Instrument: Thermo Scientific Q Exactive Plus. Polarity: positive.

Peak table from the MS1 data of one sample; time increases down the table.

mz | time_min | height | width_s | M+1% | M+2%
183.078 | 1.36 | 5.7e5 | 4 | - | -
240.181 | 1.38 | 6.4e5 | 12 | - | -
272.124 | 1.38 | 6.2e5 | 4 | - | -
159.149 | 1.40 | 2.6e6 | 5 | 8 | -
256.093 | 1.40 | 1.3e6 | 5 | 10 | -
176.092 | 1.40 | 6.8e5 | 7 | - | -
306.166 | 1.40 | 6.2e5 | 5 | - | -
333.177 | 1.40 | 5.3e5 | 8 | - | -
221.092 | 1.42 | 2.0e6 | 5 | - | -
279.137 | 1.42 | 6.3e5 | 11 | - | -
497.197 | 1.42 | 5.1e5 | 5 | - | -
226.119 | 1.43 | 7.5e5 | 5 | 9 | 25
320.181 | 1.43 | 5.3e5 | 5 | - | -
228.134 | 1.44 | 8.4e5 | 5 | - | -
348.176 | 1.44 | 6.3e5 | 5 | 14 | -
262.038 | 1.46 | 1.7e6 | 5 | 10 | -
290.171 | 1.46 | 1.5e6 | 5 | 15 | -
213.980 | 1.46 | 1.2e6 | 9 | - | -
143.118 | 1.46 | 6.8e5 | 5 | - | -
252.109 | 1.46 | 5.9e5 | 5 | - | -
294.118 | 1.47 | 3.4e6 | 5 | 13 | -
276.108 | 1.47 | 2.1e6 | 5 | 14 | -
505.747 | 1.47 | 9.1e5 | 5 | 65 | -
226.155 | 1.47 | 7.7e5 | 5 | - | -
206.102 | 1.47 | 7.6e5 | 5 | - | -
284.099 | 1.48 | 3.3e6 | 5 | 12 | -
107.599 | 1.48 | 2.4e6 | 5 | - | -
84.081 | 1.48 | 2.2e6 | 7 | 10 | -
170.045 | 1.48 | 1.2e6 | 5 | 8 | -
240.087 | 1.48 | 1.2e6 | 9 | 13 | -
311.124 | 1.48 | 1.2e6 | 5 | 15 | -
146.129 | 1.48 | 8.9e5 | 5 | - | -
142.050 | 1.48 | 7.2e5 | 6 | - | -
407.998 | 1.48 | 6.3e5 | 7 | 16 | -
319.150 | 1.48 | 5.5e5 | 5 | - | -
188.055 | 1.49 | 1.7e6 | 5 | 10 | -
129.102 | 1.49 | 1.4e6 | 6 | 7 | -
276.155 | 1.49 | 1.0e6 | 6 | 14 | -
119.034 | 1.49 | 6.0e5 | 5 | - | -
269.088 | 1.51 | 1.7e6 | 5 | 12 | -
132.066 | 1.51 | 8.7e5 | 5 | - | -
334.161 | 1.51 | 7.1e5 | 7 | 12 | -
88.076 | 1.52 | 2.7e6 | 16 | - | -
237.091 | 1.52 | 1.2e6 | 5 | 9 | -
304.187 | 1.52 | 5.1e5 | 5 | - | -
303.166 | 1.53 | 6.0e5 | 7 | - | -
272.113 | 1.53 | 5.0e5 | 8 | - | -
98.512 | 1.55 | 1.9e6 | 18 | - | -
151.061 | 1.55 | 1.7e6 | 5 | 6 | -
264.101 | 1.55 | 8.7e5 | 5 | - | -
132.096 | 1.56 | 1.9e6 | 9 | - | -
229.118 | 1.57 | 4.8e6 | 6 | 11 | -
294.155 | 1.59 | 2.1e6 | 11 | 12 | -
212.103 | 1.59 | 7.4e5 | 6 | 10 | -
288.203 | 1.61 | 4.1e6 | 5 | 13 | -
121.602 | 1.61 | 6.7e5 | 6 | - | -
217.155 | 1.61 | 6.3e5 | 5 | - | -
207.080 | 1.62 | 2.9e6 | 5 | - | -
278.117 | 1.62 | 1.7e6 | 6 | 12 | 5
239.103 | 1.62 | 1.2e6 | 5 | 13 | -
136.022 | 1.62 | 5.2e5 | 644 | - | -
268.104 | 1.64 | 2.8e6 | 6 | 10 | -
220.118 | 1.64 | 8.2e5 | 40 | 10 | -
257.113 | 1.65 | 9.3e5 | 8 | 13 | -
221.096 | 1.69 | 1.4e6 | 6 | - | -
253.093 | 1.71 | 8.4e5 | 10 | - | -
188.092 | 1.71 | 5.3e5 | 8 | - | -
88.076 | 1.73 | 3.8e6 | 13 | - | -
251.106 | 1.73 | 6.7e5 | 7 | 11 | -
184.061 | 1.74 | 3.4e6 | 8 | 8 | -
215.139 | 1.76 | 9.4e5 | 7 | 11 | -
221.092 | 1.81 | 6.8e5 | 6 | - | -
276.156 | 1.81 | 5.6e5 | 8 | 11 | -
151.097 | 1.82 | 4.5e6 | 9 | 6 | -
168.123 | 1.82 | 1.4e6 | 8 | 6 | -
196.154 | 1.85 | 3.2e6 | 9 | 9 | -
279.101 | 1.85 | 7.2e5 | 7 | 10 | -
210.134 | 1.86 | 8.3e5 | 6 | 7 | -
318.166 | 1.88 | 5.7e5 | 19 | 13 | -
434.189 | 1.90 | 2.9e6 | 7 | 19 | 8
254.161 | 1.91 | 1.4e6 | 7 | 11 | -
153.041 | 1.91 | 6.2e5 | 7 | - | -
149.107 | 1.96 | 1.3e6 | 9 | 8 | -
303.145 | 2.01 | 1.1e6 | 8 | - | -
162.058 | 2.06 | 5.1e5 | 9 | - | -
89.079 | 2.07 | 2.7e6 | 13 | 2 | -
296.124 | 2.09 | 5.2e5 | 7 | 16 | -
239.103 | 2.12 | 2.4e6 | 7 | 12 | -
342.141 | 2.12 | 7.7e5 | 8 | 14 | -
253.118 | 2.17 | 7.4e5 | 8 | 13 | -
294.181 | 2.17 | 6.3e5 | 8 | 19 | -
124.592 | 2.17 | 5.0e5 | 8 | - | -
127.075 | 2.33 | 1.1e6 | 12 | 7 | -
297.108 | 2.36 | 5.8e5 | 8 | 14 | -
267.134 | 2.42 | 1.3e6 | 8 | 16 | -
167.057 | 2.42 | 8.0e5 | 12 | 6 | -
311.124 | 2.45 | 9.1e5 | 8 | 13 | -
216.143 | 2.46 | 8.2e5 | 33 | - | -
98.512 | 2.47 | 2.5e6 | 60 | - | -
281.113 | 2.50 | 9.9e5 | 9 | 14 | -
166.078 | 2.56 | 1.2e6 | 5 | - | -
145.134 | 2.57 | 5.6e5 | 19 | - | -
98.512 | 2.60 | 2.5e6 | 5 | - | -
158.962 | 2.60 | 9.4e5 | 209 | - | -
120.076 | 2.60 | 7.1e5 | 17 | - | -
174.128 | 2.60 | 5.5e5 | 644 | 16 | -
127.050 | 2.61 | 3.3e6 | 8 | 6 | -
199.144 | 2.61 | 1.1e6 | 9 | 12 | -
88.076 | 2.64 | 3.0e6 | 5 | - | -
288.192 | 2.65 | 1.2e6 | 8 | 16 | -
120.076 | 2.65 | 1.1e6 | 10 | - | -
328.139 | 2.66 | 5.2e5 | 14 | 17 | -
107.049 | 2.68 | 2.1e6 | 9 | 9 | -
91.054 | 2.68 | 1.5e6 | 12 | 8 | -
318.166 | 2.69 | 7.1e5 | 13 | 19 | -
93.070 | 2.69 | 6.1e5 | 6 | - | -
131.049 | 2.70 | 3.5e6 | 11 | 10 | -
120.077 | 2.70 | 1.4e6 | 10 | - | -
167.084 | 2.70 | 1.3e6 | 10 | - | -
331.165 | 2.70 | 1.1e6 | 7 | 20 | -
121.078 | 2.70 | 5.9e5 | 10 | 8 | -
118.065 | 2.70 | 5.8e5 | 11 | - | -
149.060 | 2.71 | 2.3e6 | 10 | 10 | -
120.084 | 2.71 | 1.0e6 | 6 | - | -
98.512 | 2.75 | 2.6e6 | 372 | - | -
303.167 | 2.75 | 5.1e5 | 12 | 13 | -
88.076 | 2.83 | 2.6e6 | 3 | - | -
113.964 | 2.83 | 1.3e6 | 17 | - | -
191.092 | 2.84 | 9.1e5 | 11 | 8 | -
254.160 | 2.86 | 1.5e6 | 9 | 11 | -
100.076 | 2.92 | 4.3e6 | 33 | - | -
246.145 | 2.93 | 3.9e6 | 9 | 10 | 1
86.097 | 2.94 | 6.6e5 | 25 | - | -
260.161 | 2.97 | 4.3e6 | 8 | 11 | 1
249.127 | 3.13 | 1.1e6 | 9 | 10 | 4
88.076 | 3.15 | 2.4e6 | 11 | - | -
295.129 | 3.17 | 1.1e6 | 10 | 14 | -
143.118 | 3.21 | 8.5e5 | 8 | 7 | -
318.166 | 3.28 | 5.2e5 | 13 | 15 | -
100.112 | 3.29 | 5.1e5 | 536 | - | -
246.145 | 3.33 | 3.5e6 | 9 | 10 | 1
247.129 | 3.34 | 3.4e6 | 8 | 10 | -
89.060 | 3.34 | 1.4e6 | 98 | - | -
205.097 | 3.34 | 1.4e6 | 82 | - | -
113.964 | 3.34 | 1.3e6 | 26 | 2 | -
243.134 | 3.37 | 1.8e6 | 9 | 10 | -
212.150 | 3.39 | 8.3e5 | 12 | 8 | -
88.076 | 3.49 | 2.4e6 | 15 | - | -
290.171 | 3.50 | 7.1e5 | 11 | 14 | -
209.102 | 3.51 | 1.7e6 | 8 | 8 | -
254.160 | 3.52 | 3.4e6 | 9 | 11 | 1
113.964 | 3.56 | 1.2e6 | 5 | - | -
188.071 | 3.60 | 8.5e5 | 81 | - | -
91.039 | 3.62 | 5.7e5 | 14 | - | -
113.964 | 3.68 | 1.2e6 | 10 | 2 | -
86.097 | 3.68 | 9.4e5 | 22 | - | -
143.118 | 3.68 | 8.5e5 | 6 | 6 | -
237.124 | 3.68 | 8.3e5 | 8 | 13 | -
88.076 | 3.70 | 2.5e6 | 16 | - | -
261.099 | 3.73 | 5.6e5 | 6 | 14 | -
223.108 | 3.74 | 2.6e6 | 7 | 11 | -
281.150 | 3.74 | 1.2e6 | 13 | 14 | -
113.964 | 3.78 | 1.1e6 | 59 | - | -
247.112 | 3.80 | 2.7e6 | 20 | - | -
360.213 | 3.88 | 6.1e5 | 6 | 14 | -
243.134 | 3.91 | 4.3e6 | 5 | 11 | -
254.993 | 3.91 | 5.5e5 | 6 | - | -
88.076 | 3.92 | 2.5e6 | 9 | - | -
304.151 | 3.93 | 7.0e5 | 5 | 12 | -
336.119 | 3.95 | 6.8e5 | 5 | 16 | -
346.198 | 3.99 | 6.0e5 | 5 | 14 | -
219.134 | 4.00 | 5.1e5 | 5 | 9 | -
88.076 | 4.02 | 2.6e6 | 8 | - | -
146.060 | 4.03 | 8.7e5 | 5 | 7 | -
86.097 | 4.06 | 8.9e5 | 8 | - | -
211.108 | 4.06 | 3.8e6 | 55 | - | -
246.145 | 4.06 | 7.6e5 | 4 | 10 | -
288.192 | 4.06 | 7.1e5 | 4 | 14 | -
181.050 | 4.06 | 5.6e5 | 4 | 9 | -
255.134 | 4.08 | 9.9e5 | 5 | 12 | -
237.124 | 4.08 | 6.3e5 | 5 | 13 | -
290.171 | 4.11 | 5.8e5 | 5 | 15 | -
387.703 | 4.12 | 5.3e5 | 4 | 35 | -
88.076 | 4.14 | 2.6e6 | 5 | - | -
127.039 | 4.16 | 1.6e6 | 24 | 6 | -
360.213 | 4.20 | 1.1e6 | 4 | 15 | -
345.214 | 4.23 | 6.9e5 | 4 | 16 | -
302.208 | 4.27 | 1.1e6 | 5 | 14 | -
332.218 | 4.28 | 1.1e6 | 5 | 15 | -
331.198 | 4.30 | 5.5e5 | 5 | 16 | -
253.119 | 4.32 | 3.4e6 | 4 | 13 | -
274.176 | 4.32 | 8.6e5 | 4 | 13 | -
298.186 | 4.33 | 3.6e6 | 7 | 13 | 12
235.118 | 4.33 | 2.6e6 | 4 | 9 | -
270.155 | 4.33 | 2.4e6 | 7 | 9 | -
304.187 | 4.34 | 1.4e6 | 5 | 16 | -
375.188 | 4.35 | 7.8e5 | 5 | 20 | -
318.166 | 4.36 | 1.0e6 | 7 | 14 | -
318.202 | 4.36 | 6.8e5 | 4 | 15 | -
280.129 | 4.39 | 2.9e6 | 4 | 13 | -
